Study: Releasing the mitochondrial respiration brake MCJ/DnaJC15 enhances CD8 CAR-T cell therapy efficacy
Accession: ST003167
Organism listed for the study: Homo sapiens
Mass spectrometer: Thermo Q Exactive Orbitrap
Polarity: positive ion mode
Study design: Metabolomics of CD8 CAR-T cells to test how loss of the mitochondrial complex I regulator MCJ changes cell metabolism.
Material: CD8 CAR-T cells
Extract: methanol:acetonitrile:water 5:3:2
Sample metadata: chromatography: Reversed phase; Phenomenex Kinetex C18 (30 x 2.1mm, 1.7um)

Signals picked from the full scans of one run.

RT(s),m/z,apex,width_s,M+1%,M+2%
56,236.921,4.8e4,2,-,-
56,610.184,4.5e4,4,47,-
56,426.821,3.6e4,3,-,-
56,122.096,3.5e4,2,-,-
56,453.209,3.4e4,3,-,-
56,262.040,2.9e4,2,-,-
56,146.970,2.8e4,3,-,-
56,146.993,2.6e4,4,-,-
56,433.145,2.6e4,3,-,-
56,497.236,2.4e4,4,-,-
56,185.107,2.4e4,4,-,-
56,648.629,2.3e4,7,-,-
56,239.093,2.2e4,7,-,-
56,318.085,2.1e4,3,-,-
56,732.553,2.1e4,6,48,-
56,629.314,2.0e4,4,-,-
56,487.192,1.9e4,6,-,-
56,293.205,1.9e4,4,-,-
56,146.968,1.8e4,8,-,-
56,192.138,1.8e4,6,-,-
56,183.149,1.8e4,7,-,-
56,437.193,1.7e4,7,-,-
56,349.183,1.7e4,3,-,-
56,162.998,1.7e4,9,-,-
56,506.312,1.6e4,7,-,-
56,693.615,1.6e4,7,-,-
56,759.573,1.6e4,3,-,-
56,202.180,1.6e4,2,-,-
56,172.087,1.5e4,4,-,-
56,646.759,1.5e4,3,-,-
56,164.143,1.4e4,2,-,-
56,358.834,1.4e4,7,-,-
56,146.999,1.3e4,5,-,-
56,188.082,1.3e4,6,-,-
56,543.151,1.3e4,3,-,-
56,759.223,1.3e4,3,-,-
56,270.884,1.3e4,4,-,-
57,140.082,5.3e4,2,-,-
57,131.962,3.3e4,3,-,-
57,510.783,2.2e4,4,-,-
57,774.497,1.8e4,9,-,-
57,758.222,1.6e4,4,-,-
57,476.307,1.5e4,4,-,-
57,503.334,1.4e4,3,-,-
57,161.018,1.4e4,9,-,-
57,842.662,1.1e4,2,-,-
57,254.823,2.2e4,8,-,-
57,417.216,1.9e4,4,-,-
57,630.784,1.8e4,4,-,-
57,378.265,1.5e4,4,-,-
57,852.644,1.4e4,4,-,-
57,415.105,1.3e4,2,-,-
57,140.904,1.3e4,7,-,-
57,221.095,1.1e4,6,-,-
57,384.158,9.9e3,4,-,-
57,314.877,9.9e3,2,-,-
58,630.618,4.3e4,3,-,-
58,168.158,2.4e4,4,-,-
58,326.378,1.6e4,4,-,-
58,343.340,1.6e4,4,-,-
58,578.771,1.4e4,5,-,-
58,808.583,1.4e4,9,-,-
58,283.012,1.3e4,2,-,-
58,559.124,1.3e4,3,-,-
58,314.779,1.2e4,8,-,-
58,315.178,1.1e4,8,-,-
58,200.859,1.0e4,4,-,-
58,217.062,9.5e3,2,-,-
58,125.107,2.6e4,4,-,-
58,138.906,1.9e4,9,-,-
